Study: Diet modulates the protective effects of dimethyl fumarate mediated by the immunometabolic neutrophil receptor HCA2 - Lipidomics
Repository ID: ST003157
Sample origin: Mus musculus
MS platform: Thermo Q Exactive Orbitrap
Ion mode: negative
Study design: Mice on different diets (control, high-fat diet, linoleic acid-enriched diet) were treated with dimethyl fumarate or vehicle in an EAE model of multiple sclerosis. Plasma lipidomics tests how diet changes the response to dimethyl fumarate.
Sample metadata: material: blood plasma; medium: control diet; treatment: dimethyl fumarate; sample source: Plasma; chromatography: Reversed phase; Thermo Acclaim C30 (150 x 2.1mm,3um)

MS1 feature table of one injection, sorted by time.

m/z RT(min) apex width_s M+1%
496.9497 20.58 4.8e4 16 -
562.8990 20.58 4.7e4 16 -
796.8483 20.58 4.5e4 16 -
986.7945 20.58 4.1e4 16 -
716.8429 20.58 4.0e4 14 -
551.9168 20.58 3.9e4 14 -
864.8360 20.58 3.9e4 19 -
1121.9219 20.62 6.3e5 22 73
578.8697 20.62 2.4e5 14 10
1189.9094 20.62 2.0e5 19 74
384.9355 20.62 1.7e5 16 -
1163.8939 20.62 1.4e5 22 76
1257.8955 20.62 1.2e5 16 74
565.1262 20.62 1.1e5 22 27
633.1139 20.62 9.3e4 19 24
537.9011 20.62 8.9e4 16 -
824.7730 20.62 8.9e4 11 -
1231.8802 20.62 8.7e4 16 74
782.8326 20.62 8.2e4 14 -
1393.8701 20.62 8.2e4 16 67
1325.8834 20.62 8.1e4 16 82
548.9422 20.62 7.4e4 16 -
1299.8673 20.62 6.3e4 16 79
630.8867 20.62 6.2e4 14 -
850.8208 20.62 5.9e4 16 -
1367.8531 20.62 5.8e4 16 78
769.0892 20.62 5.6e4 16 -
918.8076 20.62 5.4e4 19 28
469.9133 20.62 4.1e4 14 -
1435.8418 20.62 4.0e4 16 94
752.9050 20.62 4.0e4 14 -
1095.9066 20.67 4.9e5 24 72
948.8625 20.67 3.8e4 14 69
966.8509 20.72 2.7e5 11 74
1069.8901 20.72 7.5e4 19 64
607.6043 20.72 3.9e4 84 -
1004.8657 20.76 2.0e5 13 68
1053.8861 20.76 1.9e5 10 68
901.7509 20.76 1.5e5 10 61
927.7668 20.76 1.0e5 10 71
757.7082 20.76 4.4e4 16 -
293.1759 20.80 2.3e5 118 18
942.8516 20.80 1.1e5 33 62
930.8510 20.85 2.5e5 19 61
1430.0064 20.85 5.1e4 32 80
806.7620 20.85 4.3e4 11 -
980.8670 20.89 5.7e5 14 68
904.8351 20.89 9.8e4 14 54
1456.0254 20.89 7.2e4 19 90
961.7885 20.89 6.3e4 11 -
970.8361 20.89 6.2e4 16 80
656.8864 20.93 6.1e5 11 12
602.9143 20.93 4.5e5 11 12
724.8741 20.93 3.9e5 11 12
534.9264 20.93 3.6e5 14 11
670.9022 20.93 2.8e5 11 13
578.8698 20.93 2.5e5 11 -
792.8617 20.93 2.3e5 11 13
510.8818 20.93 2.2e5 11 -
738.8897 20.93 1.9e5 11 -
646.8576 20.93 1.8e5 11 -
860.8495 20.93 1.5e5 11 -
384.9355 20.93 1.5e5 14 -
806.8775 20.93 1.4e5 11 -
714.8452 20.93 1.3e5 11 -
497.1389 20.93 1.2e5 109 -
782.8325 20.93 1.0e5 11 -
633.1140 20.93 1.0e5 14 -
605.8892 20.93 9.8e4 14 -
429.1509 20.93 9.7e4 114 -
874.8651 20.93 9.5e4 11 -
537.9012 20.93 9.0e4 11 -
592.8853 20.93 8.9e4 11 -
580.8668 20.93 8.9e4 11 -
616.9300 20.93 8.6e4 11 -
660.8732 20.93 8.0e4 11 -
524.8977 20.93 7.9e4 11 -
850.8201 20.93 7.1e4 14 -
648.8548 20.93 7.0e4 11 -
701.1017 20.93 7.0e4 14 -
512.8788 20.93 6.8e4 11 -
459.3281 20.93 6.6e4 341 -
728.8606 20.93 6.5e4 11 -
548.9422 20.93 6.5e4 14 -
630.8868 20.93 6.3e4 11 -
564.9371 20.93 6.2e4 11 -
632.9253 20.93 6.2e4 11 -
698.8742 20.93 6.2e4 11 -
673.8770 20.93 6.0e4 17 -
684.9174 20.93 5.9e4 14 -
769.0896 20.93 5.8e4 14 -
442.8942 20.93 5.6e4 11 -
1010.8399 20.93 5.6e4 14 -
918.8081 20.93 5.6e4 11 -
946.8363 20.93 5.3e4 11 71
562.8991 20.93 5.1e4 11 -
796.8483 20.93 5.0e4 11 -
837.0772 20.93 4.7e4 17 -
766.8621 20.93 4.7e4 14 -
752.9050 20.93 4.7e4 14 -
864.8364 20.93 4.7e4 11 -
716.8429 20.93 4.5e4 14 -
700.9122 20.93 4.5e4 17 -
496.9496 20.93 4.4e4 14 -
351.1347 20.93 4.4e4 114 23
636.8297 20.93 4.2e4 17 -
973.8548 20.93 3.9e4 14 -
820.8932 20.93 3.8e4 17 -
956.8668 20.98 3.1e5 19 69
1109.9221 20.98 1.4e5 19 72
808.7773 20.98 7.6e4 14 -
1083.9062 20.98 5.7e4 20 79
621.6198 20.98 5.3e4 68 42
297.1531 20.98 3.9e4 205 -
918.8509 21.03 1.1e5 8 65
944.8661 21.03 8.5e4 17 68
994.8819 21.03 6.4e4 11 62
1273.0538 21.03 5.4e4 8 74
1132.8680 21.03 4.1e4 11 -
903.7677 21.08 6.8e4 8 63
1123.9370 21.12 5.5e5 22 71
1191.9245 21.12 1.3e5 14 72
1259.9101 21.12 6.4e4 17 76
1327.8988 21.12 4.6e4 23 -
932.8662 21.17 2.6e5 14 68
958.8813 21.17 2.3e5 17 64
1097.9207 21.17 1.4e5 25 67
1418.1016 21.17 1.0e5 17 99
366.8690 21.27 9.9e4 14 -
717.5836 21.27 6.1e4 8 -
366.9053 21.27 5.9e4 17 -
850.5619 21.27 4.0e4 17 56
352.8535 21.31 1.2e5 14 -
420.8412 21.31 5.1e4 28 -
571.8497 21.31 4.3e4 28 -
946.8821 21.36 6.2e4 17 64
649.6515 21.36 5.1e4 64 50
670.7315 21.36 4.9e4 20 28
325.1848 21.40 2.0e5 295 -
311.1691 21.40 1.3e5 267 19
656.8868 21.40 1.3e5 11 -
724.8747 21.40 7.4e4 11 -
378.1538 21.40 6.7e4 11 -
578.8700 21.40 6.1e4 11 -
792.8620 21.40 6.0e4 11 -
429.1511 21.40 5.9e4 11 -
670.9025 21.40 5.8e4 11 -
497.1392 21.40 5.8e4 11 -
510.8821 21.40 5.7e4 11 -
686.4261 21.40 5.3e4 14 43
738.8902 21.40 5.1e4 11 -
565.1266 21.40 4.8e4 11 -
742.4890 21.40 4.5e4 17 45
714.4576 21.40 4.4e4 14 56
646.8582 21.40 4.0e4 11 -
1486.1649 21.45 3.6e5 14 104
960.8979 21.45 1.5e5 11 59
1084.9867 21.45 6.5e4 9 82
1111.9380 21.45 6.0e4 25 67
1554.1531 21.45 5.9e4 11 111
663.6673 21.45 4.2e4 80 45
677.6829 21.64 4.6e4 62 46
705.7145 21.64 3.8e4 72 44
1113.0194 21.68 6.4e4 11 77
1126.9565 21.68 5.2e4 25 40
520.9113 21.73 7.1e5 14 9
602.9151 21.73 4.2e5 11 11
578.8705 21.73 2.7e5 11 -
534.9272 21.73 2.7e5 11 10
1554.2289 21.73 1.8e5 17 106
510.8826 21.73 1.8e5 11 -
384.9360 21.73 1.0e5 14 -
316.9480 21.73 1.0e5 14 -
378.1541 21.73 9.6e4 11 40
565.1271 21.73 9.2e4 11 26
605.8898 21.73 9.2e4 8 -
592.8863 21.73 8.7e4 11 -
497.1395 21.73 8.7e4 11 20
429.1514 21.73 7.8e4 17 21
616.9307 21.73 7.5e4 11 -
315.0421 21.73 7.4e4 56 13
633.1151 21.73 7.2e4 11 -
524.8984 21.73 6.4e4 11 -
701.1029 21.73 6.3e4 11 -
769.0901 21.73 6.1e4 8 -
564.9380 21.73 5.8e4 11 -
512.8795 21.73 5.3e4 11 -
548.9429 21.73 4.8e4 14 -
568.8415 21.73 4.7e4 11 -
442.8950 21.73 4.4e4 11 -
1622.2174 21.73 4.3e4 14 88
326.1882 21.73 4.2e4 256 -
656.8872 21.77 6.8e5 8 10
724.8749 21.77 5.3e5 8 12
792.8625 21.77 3.8e5 8 12
670.9030 21.77 3.1e5 8 12
646.8585 21.77 2.5e5 8 -
738.8906 21.77 2.5e5 8 13
806.8783 21.77 2.2e5 8 -
860.8504 21.77 2.0e5 8 16
